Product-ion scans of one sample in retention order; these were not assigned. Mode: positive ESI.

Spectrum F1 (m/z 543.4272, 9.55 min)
- dominant: 543.422
- minor: 121.102	159.118	185.133	193.006	242.157	249.142	270.274	283.049	285.189	293.095	341.237	355.336	409.322	446.369	449.284	449.339	499.522	502.333	526.463	541.294	541.414

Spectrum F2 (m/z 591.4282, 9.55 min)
- dominant: 591.421
- intermediate: 588.456	589.373	589.451
- minor: 150.135	163.150	175.040	181.157	235.114	329.194	330.240	349.266	389.299	425.264	438.436	457.398	477.319	505.326	560.295	571.437	572.470	588.403

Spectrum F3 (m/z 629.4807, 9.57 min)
- dominant: 629.475
- intermediate: 627.458
- minor: 211.090	226.954	309.203	377.267	424.894	460.347	461.328	462.337	499.374	501.360	502.357	540.418	541.406	581.418	582.421	609.439	610.449	611.401	626.403	626.447

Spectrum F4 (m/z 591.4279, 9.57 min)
- dominant: 591.423
- intermediate: 109.110	142.095	171.107	173.136	190.094	254.193	273.151	384.255	385.259	413.373	493.443	497.432	511.442	521.325	571.466	572.469	573.402	588.456	589.386	589.438	589.486

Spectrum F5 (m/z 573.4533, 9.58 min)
- dominant: 235.096	269.153	447.340	571.425
- intermediate: 117.062	163.150	207.167	221.188	225.237	263.143	294.271	338.299	355.283	417.737	475.425	529.383	537.471	539.445	547.815	555.432	570.382	571.366

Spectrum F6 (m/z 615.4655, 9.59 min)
- dominant: 615.460
- intermediate: 351.213	527.375	597.442	612.462	613.397	613.444
- minor: 211.096	352.217	363.243	406.310	407.313	447.312	488.341	489.308	499.370	518.350	528.368	537.379	567.403	597.388	598.444

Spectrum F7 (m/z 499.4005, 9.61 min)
- dominant: 499.396
- intermediate: 497.343
- minor: 135.120	161.094	211.171	220.173	223.065	226.955	256.136	259.979	265.151	275.237	362.913	367.348	386.336	387.220	433.320	438.288	447.286	452.242	455.359	478.402

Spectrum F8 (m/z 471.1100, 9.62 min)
- dominant: 471.104
- intermediate: 116.052	172.115	467.549	468.540	469.365
- minor: 117.051	135.078	147.114	173.118	209.947	235.178	249.245	286.040	288.044	298.248	324.222	361.273	371.241	391.714	453.360	468.098

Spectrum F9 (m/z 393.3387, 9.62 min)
- dominant: 393.335
- intermediate: 391.331
- minor: 109.107	131.083	133.098	135.120	141.087	145.100	169.103	205.118	239.128	269.290	271.204	321.333	334.313	335.311	353.204	353.249	353.296	375.348	379.355	391.281

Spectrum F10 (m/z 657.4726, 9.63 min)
- dominant: 654.298	655.306	655.453	657.463
- intermediate: 95.087	173.128	259.201	285.296	357.199	460.772	493.211	504.246	505.260	536.417	549.286	552.272	566.281	568.280	594.264	636.293	653.301	654.464

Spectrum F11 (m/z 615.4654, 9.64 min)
- dominant: 615.458
- intermediate: 139.045	211.094	351.213	445.325	446.336	487.339	488.340	489.360	490.354	597.446	598.457	612.374	612.443	613.372	613.443
- minor: 212.103	251.185	391.286	416.363	447.309	597.586

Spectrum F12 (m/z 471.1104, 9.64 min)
- dominant: 471.104
- intermediate: 172.116	268.030	468.540	469.363
- minor: 109.107	111.028	115.042	117.055	118.046	157.093	243.084	252.881	288.037	291.274	325.173	338.950	354.032	429.332	450.817	467.540	469.548

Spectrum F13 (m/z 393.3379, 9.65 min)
- dominant: 393.334
- intermediate: 166.050	391.324
- minor: 104.999	107.051	119.952	151.096	157.016	157.093	161.132	167.055	170.078	177.164	304.266	305.135	308.674	347.160	357.297	359.351	372.228	390.250	391.159

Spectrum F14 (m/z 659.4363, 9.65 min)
- dominant: 657.468	659.427
- intermediate: 195.088	357.208	591.365	597.449	598.445	599.435	644.408	655.335	655.465	656.303	656.449
- minor: 153.090	168.062	175.159	201.164	221.990	263.111	417.241	618.492	657.327

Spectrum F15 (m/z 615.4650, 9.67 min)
- dominant: 615.458
- intermediate: 316.226	350.237	351.221	446.337	486.360	487.331	488.387	489.352	529.387	569.417	597.452	612.456	613.450
- minor: 139.038	153.048	181.082	211.097	225.106	488.339	489.466	509.387

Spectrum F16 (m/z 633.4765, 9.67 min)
- dominant: 545.380	631.483	633.472
- intermediate: 158.964	183.063	227.089	259.241	281.193	506.350	517.381	529.312	546.386	571.464	577.419	598.391	615.458	616.460	629.474	630.421	630.478	631.435
- minor: 590.411

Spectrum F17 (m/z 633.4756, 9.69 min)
- dominant: 505.346	633.473
- intermediate: 197.077	227.089	506.351	545.377	546.385	615.459	630.481	631.410	631.476
- minor: 139.068	158.967	183.062	362.936	366.242	367.238	435.305	464.354	504.377	598.396	617.465

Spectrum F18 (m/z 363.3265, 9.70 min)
- dominant: 363.323
- intermediate: 158.963	361.244
- minor: 136.144	153.169	157.103	203.150	226.956	227.949	233.055	268.276	269.973	286.316	333.280	345.312	360.811	361.343

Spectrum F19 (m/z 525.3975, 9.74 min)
- dominant: 522.596	523.599
- intermediate: 255.133	270.317	397.288	441.664	465.509	507.385	523.395	523.441	523.813
- minor: 109.098	197.133	203.114	223.205	282.269	283.172	336.153	388.840	463.412	506.405	523.535

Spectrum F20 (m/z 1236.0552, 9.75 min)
- dominant: 659.283
- intermediate: 507.189	516.433	597.445	599.458	627.469	630.478	637.292	638.309	646.480	660.287	661.283	773.620	1217.481	1231.687	1233.728
- minor: 415.287	628.459	637.341	651.480	943.459	1181.671

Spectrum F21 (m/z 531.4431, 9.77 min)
- dominant: 443.349	531.438
- intermediate: 139.071	513.426	529.421
- minor: 123.081	182.128	237.129	253.177	275.235	363.314	367.275	391.313	399.327	403.320	412.333	416.361	431.355	444.353	445.354	514.428	529.382

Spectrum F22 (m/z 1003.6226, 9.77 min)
- dominant: 659.283
- intermediate: 660.287	661.291
- minor: 599.264	629.266	662.285

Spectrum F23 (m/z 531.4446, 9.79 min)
- dominant: 403.318	443.350	513.427
- intermediate: 139.073	209.146	264.205	265.211	275.231	361.305	362.315	363.314	367.310	391.315	402.345	404.323	419.342	431.349	442.342	444.353	514.430	515.423	529.407

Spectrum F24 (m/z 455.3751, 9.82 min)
- dominant: 95.073	109.101	119.082	145.100	147.128	159.107	160.083	178.166	196.910	197.069	252.094	308.300	321.315	394.259	409.165	412.324	413.336	437.437	438.382	452.314	453.329	453.512

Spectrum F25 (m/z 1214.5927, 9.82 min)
- dominant: 607.288
- intermediate: 435.333	607.377	608.291	609.301	627.457	629.265	630.273	659.291
- minor: 342.172	367.065	413.278	531.441	603.480	606.238	609.384	612.384	631.298	646.470	710.462	1210.705	1212.709

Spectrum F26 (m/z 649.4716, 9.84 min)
- dominant: 649.464
- intermediate: 646.491	647.484
- minor: 135.085	223.115	226.955	231.172	282.192	371.337	381.220	403.205	427.363	519.373	559.393	561.393	563.351	570.469	629.455	631.493	645.489	645.570	647.258

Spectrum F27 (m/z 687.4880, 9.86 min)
- dominant: 687.480
- intermediate: 601.406	641.436
- minor: 269.100	353.192	421.256	519.358	520.370	521.392	541.381	559.396	560.404	561.381	577.413	581.423	600.411	600.438	602.407	642.440	669.464	670.475	685.455

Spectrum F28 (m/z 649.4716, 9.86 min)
- dominant: 649.463
- intermediate: 646.498	647.489
- minor: 108.099	217.162	297.167	302.117	357.350	379.253	405.340	429.291	437.374	455.252	509.449	518.387	560.394	563.353	566.287	575.265	631.492	645.494	647.426

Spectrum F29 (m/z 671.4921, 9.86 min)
- dominant: 671.482
- intermediate: 546.387	612.462	668.418	669.472
- minor: 137.096	183.061	224.104	253.141	281.173	287.320	294.176	297.136	329.248	351.247	531.436	551.442	587.386	609.443	611.460	656.453	667.500

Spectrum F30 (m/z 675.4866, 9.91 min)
- dominant: 587.392	672.486	673.485
- intermediate: 133.103	136.072	283.164	296.196	309.197	409.224	421.204	448.345	449.284	547.364	588.396	605.400	616.477	628.428	657.465	658.487	671.475	671.511	672.393

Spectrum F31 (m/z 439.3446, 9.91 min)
- dominant: 439.339
- intermediate: 187.106	245.271	292.008	315.222	393.366	419.321	421.347	423.414	437.327
- minor: 135.079	161.097	173.136	189.121	205.120	265.019	269.228	285.148	363.270	392.344	412.340	436.379

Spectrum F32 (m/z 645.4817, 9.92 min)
- dominant: 645.481
- intermediate: 133.075	178.060	198.116	231.099	238.169	295.088	389.688	407.275	408.296	447.181	477.354	519.366	559.398	560.414	642.383	642.417	642.512	642.585	643.443	643.462	643.475

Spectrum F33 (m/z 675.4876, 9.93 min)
- dominant: 675.480
- intermediate: 547.361	587.389	657.461	671.488	672.482	673.463	673.498
- minor: 226.958	264.264	295.186	357.192	409.214	447.344	487.346	505.363	506.355	507.359	548.366	588.405	599.431	658.477

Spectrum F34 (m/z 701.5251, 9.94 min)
- dominant: 701.518
- intermediate: 347.251	578.398	588.432	671.499	699.476
- minor: 163.152	226.950	230.141	261.177	284.292	341.145	421.126	430.915	493.004	512.415	558.431	569.378	589.436	590.433	602.452	699.436

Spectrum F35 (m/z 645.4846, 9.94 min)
- dominant: 478.363	645.480
- intermediate: 153.053	227.089	241.105	259.148	297.165	311.182	394.262	477.353	479.367	520.365	525.336	559.390	599.425	629.476	630.474	631.474	642.411	642.517	643.437	643.482

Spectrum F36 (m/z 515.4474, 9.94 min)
- dominant: 513.431
- intermediate: 97.102	107.084	139.035	165.092	172.119	178.076	202.131	203.142	225.097	229.822	231.094	235.089	253.144	265.178	267.178	291.196	479.235	496.732	512.384	512.821	513.356

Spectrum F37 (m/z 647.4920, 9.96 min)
- dominant: 647.484
- intermediate: 227.089	477.353	478.364	519.366	559.395	560.400	629.470	645.481
- minor: 183.064	213.072	269.131	379.246	479.367	507.367	510.350	520.372	627.452	630.480	631.491	644.419	644.516

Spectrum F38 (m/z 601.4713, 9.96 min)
- dominant: 601.464
- minor: 67.993	141.060	179.169	221.235	239.239	333.215	333.280	365.329	515.483	532.390	534.954	539.087	547.272	548.269	568.365	597.410	598.395	598.449	599.390	599.461	599.611

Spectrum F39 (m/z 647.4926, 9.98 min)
- dominant: 647.484
- intermediate: 519.365	520.366	559.395	560.401	629.471	645.480
- minor: 139.034	227.089	311.183	477.354	478.360	510.349	517.390	529.388	558.391	561.402	630.478	631.486	643.460	644.457	644.474

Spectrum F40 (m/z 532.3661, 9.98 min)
- dominant: 532.361
- minor: 135.116	153.075	163.987	226.953	237.120	256.081	261.167	265.172	293.110	304.210	308.111	313.165	400.355	403.312	453.417	472.339	507.336	513.421	514.430	529.415	530.420

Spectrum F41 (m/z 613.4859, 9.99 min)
- dominant: 613.479
- minor: 134.101	166.045	195.082	242.154	251.196	264.268	265.113	316.230	351.216	359.190	370.281	401.287	508.422	561.510	597.456	609.432	610.304	610.397	610.459	611.307	611.432

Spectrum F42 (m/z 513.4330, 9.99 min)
- dominant: 513.427
- minor: 112.073	125.063	139.114	145.100	151.158	165.086	178.126	196.098	197.134	214.073	226.950	242.932	257.194	377.363	475.464	485.296	493.738	510.354	510.579	511.330	511.400

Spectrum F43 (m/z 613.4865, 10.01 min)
- dominant: 613.480
- minor: 149.100	183.061	211.096	249.141	279.233	296.186	309.176	448.349	482.752	487.341	489.356	497.353	553.453	569.380	598.470	599.472	610.304	610.421	610.473	611.365	611.446

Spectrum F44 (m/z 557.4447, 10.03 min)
- dominant: 557.438
- minor: 135.115	149.131	170.107	172.116	175.116	177.166	195.118	243.140	256.260	295.238	312.335	326.196	442.789	446.361	489.426	496.351	515.370	545.850	554.449	555.386	555.430

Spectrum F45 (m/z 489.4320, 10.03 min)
- dominant: 212.052	213.055	288.917	473.437
- intermediate: 109.099	163.153	172.069	176.156	191.182	212.086	212.164	248.178	327.301	424.357	425.358	438.311	449.329	455.423	467.353	487.342	487.373	487.443

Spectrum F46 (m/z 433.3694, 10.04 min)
- dominant: 433.366
- intermediate: 226.952	413.376	431.428
- minor: 133.105	134.101	135.113	158.966	179.104	194.202	226.925	307.203	325.288	329.360	351.236	367.326	395.738	413.331	430.342	430.379	431.303	431.357

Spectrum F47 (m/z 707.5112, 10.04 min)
- dominant: 707.503
- intermediate: 427.108	703.533	704.448	705.411	705.490
- minor: 197.072	206.080	207.144	271.142	285.212	314.209	329.252	333.207	433.097	437.345	438.272	466.313	491.401	556.326	655.504	704.530

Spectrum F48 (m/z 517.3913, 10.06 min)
- dominant: 517.387
- intermediate: 514.430
- minor: 119.026	150.066	175.109	183.994	207.096	221.193	226.957	237.141	291.274	322.326	325.119	364.314	379.361	472.371	475.933	513.424	515.347	515.382	515.392	515.436

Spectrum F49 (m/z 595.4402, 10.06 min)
- dominant: 595.432
- minor: 140.093	171.029	181.106	214.079	241.087	263.140	264.276	320.877	341.205	343.247	372.289	465.243	467.331	478.416	539.351	575.434	592.372	592.443	592.484	593.414	593.488

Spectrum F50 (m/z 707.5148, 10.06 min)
- dominant: 707.504
- intermediate: 703.527	704.537	705.413	705.489
- minor: 171.110	211.113	226.191	228.111	298.916	309.195	365.104	377.078	427.115	483.330	521.402	643.473	645.408	669.510	672.922	703.445	704.484

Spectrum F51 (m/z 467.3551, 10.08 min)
- dominant: 467.350
- minor: 149.139	173.136	214.257	240.262	242.286	243.134	254.250	261.193	339.317	341.266	356.823	388.322	424.313	434.764	441.241	446.318	452.352	464.252	465.356	465.392	465.407

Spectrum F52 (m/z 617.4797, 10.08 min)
- dominant: 529.386	615.457	617.473
- intermediate: 253.140	350.242	351.213	429.329	448.355	489.355	530.390	597.455	599.464	614.482
- minor: 139.032	158.959	237.182	487.376	488.338	490.358	561.280	600.469	613.483

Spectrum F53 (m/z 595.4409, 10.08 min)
- dominant: 593.427
- intermediate: 105.069	122.054	131.083	141.051	147.121	161.006	188.110	195.060	282.139	330.242	343.258	395.267	398.272	430.917	433.735	529.464	537.403	539.422	551.935	592.415	593.511

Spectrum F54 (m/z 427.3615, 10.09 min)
- dominant: 135.115	163.148	205.198	226.950	369.348	409.347	425.350	427.359
- intermediate: 133.102	142.083	145.102	158.962	159.118	161.097	193.202	213.125	219.205	220.129	317.243	337.662	372.028	424.343

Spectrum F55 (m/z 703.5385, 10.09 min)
- dominant: 703.534
- intermediate: 700.543	701.450
- minor: 142.083	183.061	213.136	226.947	263.130	280.039	349.206	391.111	392.254	406.200	430.920	566.348	603.453	617.363	634.372	644.503	671.509	699.539	701.521

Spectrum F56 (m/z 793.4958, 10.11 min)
- dominant: 793.487
- intermediate: 413.258	491.258	543.299
- minor: 136.116	141.050	171.117	183.066	183.104	185.044	291.189	359.263	381.342	403.248	452.273	485.370	502.193	699.395	709.375	790.503	790.575	791.520

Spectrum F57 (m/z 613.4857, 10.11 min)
- dominant: 611.457	613.478
- intermediate: 149.104	161.094	187.148	211.095	251.197	281.172	351.215	357.204	389.333	405.332	447.349	488.384	489.355	505.376	529.383	551.447	599.460	609.392	610.295	610.436

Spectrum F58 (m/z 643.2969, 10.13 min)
- dominant: 226.958	305.124	313.317	477.345	519.367	539.245	540.259	559.396	640.456	641.383	641.451
- intermediate: 165.123	227.102	289.135	315.219	334.280	357.199	439.812	518.404	545.380	602.303	604.499

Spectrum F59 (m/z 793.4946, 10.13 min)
- dominant: 413.267
- intermediate: 301.137	320.862	414.266	491.273	791.463	791.525	793.483
- minor: 163.137	165.092	243.087	245.149	249.107	277.199	313.183	343.155	363.360	530.901	543.298	629.284	714.514	789.594

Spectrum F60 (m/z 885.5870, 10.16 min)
- dominant: 495.298
- intermediate: 413.266	414.268	496.304
- minor: 135.117	301.141	333.211	453.375	475.362	493.387	494.390	494.552	497.305	500.374	548.296	567.289	824.896

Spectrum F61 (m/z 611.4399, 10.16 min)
- dominant: 357.201	569.420	608.297
- intermediate: 226.949	259.127	295.187	333.207	337.102	358.207	363.257	461.251	469.358	489.383	514.485	529.372	547.280	597.446	607.288	608.452	609.299	609.413	609.492

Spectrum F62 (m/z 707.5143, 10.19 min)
- dominant: 707.505
- minor: 149.095	158.077	184.891	189.094	281.130	290.246	314.276	367.314	395.235	411.298	412.303	479.343	548.397	621.404	662.365	687.577	692.544	703.531	704.529	705.398	705.488

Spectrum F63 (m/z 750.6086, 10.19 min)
- dominant: 413.265
- intermediate: 301.141	414.269
- minor: 189.014	302.146	360.325	409.327	411.366	415.271	415.352	432.277

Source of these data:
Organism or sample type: Cyanobacteria
Mass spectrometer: maXis
Preparation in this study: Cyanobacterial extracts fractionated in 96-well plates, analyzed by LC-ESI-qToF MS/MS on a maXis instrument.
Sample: method: LC-ESI-qToF MS/MS, maXis
Project: Cyanobacteria
Repository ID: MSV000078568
